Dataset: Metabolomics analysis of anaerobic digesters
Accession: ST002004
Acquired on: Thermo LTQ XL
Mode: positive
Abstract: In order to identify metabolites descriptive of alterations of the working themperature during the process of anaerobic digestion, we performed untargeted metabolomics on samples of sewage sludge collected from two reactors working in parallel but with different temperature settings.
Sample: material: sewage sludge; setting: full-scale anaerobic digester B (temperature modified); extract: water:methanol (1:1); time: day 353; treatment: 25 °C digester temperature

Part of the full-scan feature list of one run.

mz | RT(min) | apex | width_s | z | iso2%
529.199 | 5.75 | 9.4e3 | 38 | - | -
168.933 | 5.75 | 9.0e3 | 37 | - | -
60.044 | 5.76 | 2.6e5 | 4 | - | -
511.396 | 5.76 | 4.8e4 | 22 | - | -
497.235 | 5.76 | 1.3e4 | 20 | - | -
105.042 | 5.78 | 9.0e3 | 8 | - | -
448.276 | 5.78 | 8.5e3 | 24 | - | -
306.060 | 5.79 | 2.1e5 | 20 | 1 | -
287.117 | 5.79 | 5.5e4 | 31 | - | -
511.189 | 5.79 | 2.0e4 | 15 | - | -
114.091 | 5.79 | 1.1e4 | 22 | - | -
200.023 | 5.81 | 1.1e4 | 43 | - | -
60.044 | 5.82 | 2.9e5 | 6 | - | -
471.183 | 5.82 | 4.7e4 | 29 | - | -
512.399 | 5.82 | 1.3e4 | 27 | - | -
326.157 | 5.82 | 1.2e4 | 23 | - | -
476.306 | 5.84 | 4.9e4 | 23 | - | -
104.992 | 5.84 | 3.5e4 | 4 | - | -
290.086 | 5.84 | 2.9e4 | 17 | - | -
268.111 | 5.84 | 9.9e3 | 12 | - | -
326.066 | 5.84 | 9.8e3 | 23 | - | -
398.003 | 5.84 | 9.3e3 | 24 | - | -
200.237 | 5.84 | 8.9e3 | 35 | - | -
244.093 | 5.85 | 2.9e5 | 32 | - | -
326.378 | 5.85 | 1.2e5 | 8 | 1 | -
286.151 | 5.85 | 2.7e4 | 31 | - | -
360.223 | 5.85 | 2.4e4 | 39 | - | -
266.075 | 5.85 | 9.8e3 | 18 | - | -
111.066 | 5.87 | 3.4e4 | 14 | - | -
124.086 | 5.87 | 1.6e4 | 31 | - | -
274.237 | 5.87 | 9.7e3 | 58 | - | -
81.044 | 5.88 | 1.2e4 | 7 | - | -
60.044 | 5.90 | 2.5e5 | 6 | - | -
244.263 | 5.90 | 3.1e4 | 28 | - | -
288.253 | 5.90 | 1.9e4 | 34 | - | -
183.062 | 5.90 | 1.3e4 | 17 | - | -
170.128 | 5.90 | 8.7e3 | 13 | - | -
289.191 | 5.90 | 8.5e3 | 7 | - | -
286.310 | 5.91 | 2.1e4 | 14 | - | -
325.073 | 5.93 | 1.3e4 | 31 | - | -
487.178 | 5.93 | 1.0e4 | 22 | - | -
326.068 | 5.93 | 8.7e3 | 38 | - | -
104.992 | 5.94 | 3.5e4 | 11 | - | -
282.048 | 5.98 | 3.4e4 | 28 | - | -
101.071 | 6.01 | 2.7e5 | 20 | - | -
74.096 | 6.01 | 4.5e4 | 29 | - | -
112.895 | 6.01 | 3.0e4 | 30 | - | -
114.892 | 6.01 | 1.1e4 | 32 | - | -
60.044 | 6.02 | 2.5e5 | 7 | - | -
363.142 | 6.02 | 1.3e4 | 25 | - | -
270.315 | 6.04 | 5.9e4 | 8 | - | -
332.331 | 6.04 | 3.5e4 | 10 | 1 | -
356.389 | 6.04 | 3.0e4 | 9 | 1 | -
112.896 | 6.04 | 1.8e4 | 8 | - | -
79.989 | 6.05 | 4.1e5 | 6 | - | -
118.086 | 6.05 | 5.4e4 | 25 | - | -
342.212 | 6.05 | 3.4e4 | 34 | - | -
302.269 | 6.05 | 1.4e4 | 15 | - | -
279.159 | 6.05 | 9.7e3 | 28 | - | -
60.044 | 6.08 | 2.6e5 | 7 | - | -
96.922 | 6.08 | 1.2e4 | 9 | - | -
378.321 | 6.08 | 9.4e3 | 16 | - | -
165.109 | 6.10 | 2.1e4 | 19 | - | -
407.206 | 6.10 | 1.9e4 | 13 | - | -
114.091 | 6.10 | 1.4e4 | 8 | - | -
325.073 | 6.10 | 8.8e3 | 10 | - | -
340.357 | 6.11 | 1.8e4 | 9 | - | -
120.966 | 6.13 | 2.2e4 | 25 | - | -
529.381 | 6.13 | 9.6e3 | 9 | - | -
79.989 | 6.14 | 3.8e5 | 25 | 1 | -
101.071 | 6.14 | 3.5e5 | 15 | - | -
400.357 | 6.14 | 2.2e4 | 16 | - | -
381.152 | 6.14 | 1.2e4 | 31 | - | -
113.071 | 6.14 | 9.7e3 | 27 | - | -
230.248 | 6.16 | 1.9e5 | 34 | - | -
111.066 | 6.16 | 1.5e4 | 14 | - | -
459.351 | 6.16 | 9.3e3 | 40 | - | -
474.290 | 6.17 | 1.5e4 | 20 | - | -
124.087 | 6.17 | 1.1e4 | 10 | - | -
303.308 | 6.17 | 1.1e4 | 28 | - | -
288.289 | 6.17 | 9.7e3 | 20 | - | -
547.402 | 6.17 | 9.3e3 | 23 | - | -
328.321 | 6.20 | 3.3e4 | 15 | 1 | -
231.251 | 6.20 | 2.5e4 | 24 | - | -
346.311 | 6.20 | 1.5e4 | 5 | - | -
401.360 | 6.20 | 9.5e3 | 15 | - | -
274.294 | 6.22 | 3.4e4 | 22 | - | -
274.255 | 6.22 | 3.0e4 | 14 | - | -
212.118 | 6.22 | 1.2e4 | 19 | - | -
274.329 | 6.22 | 9.4e3 | 10 | - | -
274.259 | 6.25 | 4.9e4 | 7 | - | -
274.208 | 6.25 | 3.2e4 | 7 | - | -
112.051 | 6.25 | 2.5e4 | 5 | - | -
274.244 | 6.25 | 1.9e4 | 11 | - | -
275.145 | 6.25 | 9.3e3 | 13 | - | -
406.202 | 6.26 | 5.9e4 | 57 | - | -
274.315 | 6.26 | 1.5e4 | 8 | - | -
391.353 | 6.26 | 9.5e3 | 8 | - | -
479.276 | 6.26 | 9.0e3 | 40 | - | -
274.238 | 6.28 | 2.2e4 | 21 | - | -
274.309 | 6.28 | 1.2e4 | 7 | - | -
123.091 | 6.29 | 9.6e4 | 22 | - | -
60.044 | 6.31 | 2.7e5 | 5 | - | -
358.343 | 6.31 | 1.2e5 | 17 | - | -
520.332 | 6.31 | 5.3e4 | 30 | 1 | -
275.271 | 6.31 | 5.2e4 | 10 | - | -
322.055 | 6.31 | 4.9e4 | 31 | - | -
573.554 | 6.31 | 2.0e4 | 9 | 1 | -
112.888 | 6.31 | 1.4e4 | 27 | - | -
360.223 | 6.31 | 1.0e4 | 22 | - | -
112.624 | 6.31 | 8.9e3 | 23 | - | -
101.071 | 6.32 | 3.1e5 | 4 | - | -
260.258 | 6.32 | 9.1e3 | 14 | - | -
274.286 | 6.34 | 6.2e4 | 22 | - | -
274.261 | 6.34 | 5.2e4 | 17 | 1 | -
274.209 | 6.34 | 3.2e4 | 8 | - | -
342.373 | 6.34 | 2.3e4 | 13 | - | -
273.223 | 6.34 | 8.5e3 | 15 | - | -
275.262 | 6.34 | 8.4e3 | 4 | - | -
274.280 | 6.35 | 1.9e5 | 13 | 1 | -
274.267 | 6.35 | 1.8e5 | 5 | - | -
368.425 | 6.35 | 6.7e4 | 16 | - | -
275.284 | 6.35 | 3.6e4 | 11 | - | -
274.301 | 6.35 | 2.5e4 | 17 | - | -
359.346 | 6.35 | 2.3e4 | 15 | - | -
101.071 | 6.37 | 4.1e5 | 6 | - | -
284.099 | 6.37 | 2.0e5 | 30 | 1 | -
318.279 | 6.37 | 5.1e4 | 11 | 1 | -
146.980 | 6.37 | 1.4e4 | 17 | - | -
60.063 | 6.37 | 1.0e4 | 33 | - | -
286.274 | 6.38 | 5.5e4 | 13 | 1 | -
274.289 | 6.38 | 4.8e4 | 19 | - | -
541.261 | 6.38 | 1.9e4 | 18 | - | -
286.118 | 6.40 | 1.4e4 | 17 | - | -
545.524 | 6.40 | 9.3e3 | 12 | - | -
340.394 | 6.41 | 1.3e4 | 12 | - | -
334.295 | 6.41 | 1.3e4 | 22 | - | -
256.257 | 6.41 | 1.2e4 | 26 | - | -
320.306 | 6.41 | 1.1e4 | 4 | - | -
354.336 | 6.41 | 1.1e4 | 14 | - | -
274.323 | 6.41 | 9.5e3 | 15 | - | -
330.311 | 6.43 | 8.4e4 | 13 | 1 | -
247.246 | 6.43 | 8.4e3 | 6 | - | -
272.258 | 6.44 | 2.9e5 | 12 | 1 | -
124.095 | 6.44 | 1.2e4 | 38 | - | -
278.190 | 6.44 | 1.0e4 | 12 | - | -
274.281 | 6.46 | 1.5e5 | 8 | - | -
275.270 | 6.46 | 4.9e4 | 7 | - | -
287.116 | 6.46 | 4.8e4 | 14 | - | -
81.044 | 6.46 | 1.4e4 | 10 | - | -
320.307 | 6.46 | 1.3e4 | 19 | - | -
310.346 | 6.46 | 1.1e4 | 12 | - | -
394.352 | 6.46 | 1.0e4 | 8 | - | -
306.081 | 6.46 | 1.0e4 | 32 | - | -
348.326 | 6.46 | 1.0e4 | 14 | - | -
120.966 | 6.46 | 9.6e3 | 14 | - | -
318.290 | 6.46 | 9.4e3 | 10 | - | -
312.362 | 6.47 | 1.6e4 | 9 | - | -
274.291 | 6.49 | 3.7e4 | 20 | - | -
298.216 | 6.49 | 1.1e4 | 15 | - | -
274.279 | 6.50 | 9.9e4 | 13 | - | -
275.272 | 6.50 | 3.3e4 | 9 | - | -
124.087 | 6.50 | 8.9e3 | 8 | - | -
274.266 | 6.52 | 8.5e4 | 6 | - | -
284.331 | 6.52 | 4.9e4 | 9 | 1 | -
268.097 | 6.52 | 1.1e4 | 37 | - | -
415.145 | 6.52 | 8.5e3 | 11 | - | -
246.243 | 6.53 | 6.8e4 | 19 | 1 | -
316.296 | 6.53 | 4.5e4 | 10 | 1 | -
270.315 | 6.53 | 1.2e4 | 12 | - | -
536.327 | 6.55 | 1.5e4 | 21 | - | -
518.316 | 6.55 | 1.3e4 | 30 | - | -
394.352 | 6.55 | 8.5e3 | 15 | - | -
580.415 | 6.56 | 9.8e3 | 12 | - | -
272.295 | 6.56 | 9.5e3 | 17 | - | -
363.330 | 6.58 | 1.0e4 | 23 | - | -
79.989 | 6.59 | 2.8e5 | 14 | - | -
242.284 | 6.59 | 2.0e5 | 19 | 1 | -
274.267 | 6.59 | 5.8e4 | 8 | - | -
74.096 | 6.59 | 4.6e4 | 36 | - | -
274.296 | 6.61 | 1.6e4 | 8 | - | -
274.299 | 6.62 | 9.7e3 | 11 | - | -
362.326 | 6.64 | 5.2e4 | 19 | - | -
96.921 | 6.64 | 1.5e4 | 11 | - | -
264.196 | 6.64 | 1.1e4 | 14 | - | -
321.152 | 6.64 | 8.6e3 | 13 | - | -
60.044 | 6.65 | 3.5e5 | 17 | - | -
429.318 | 6.65 | 2.3e4 | 14 | - | -
275.271 | 6.65 | 1.8e4 | 7 | - | -
371.265 | 6.65 | 1.6e4 | 20 | - | -
409.221 | 6.65 | 1.5e4 | 7 | - | -
279.159 | 6.65 | 1.2e4 | 28 | - | -
331.340 | 6.65 | 1.1e4 | 27 | - | -
318.307 | 6.65 | 1.0e4 | 5 | - | -
320.295 | 6.67 | 5.0e4 | 14 | 1 | -
325.227 | 6.67 | 3.2e4 | 9 | - | -
356.352 | 6.67 | 2.8e4 | 22 | 1 | -
247.209 | 6.67 | 1.7e4 | 33 | - | -
313.154 | 6.67 | 1.5e4 | 15 | - | -
256.300 | 6.67 | 1.4e4 | 11 | - | -
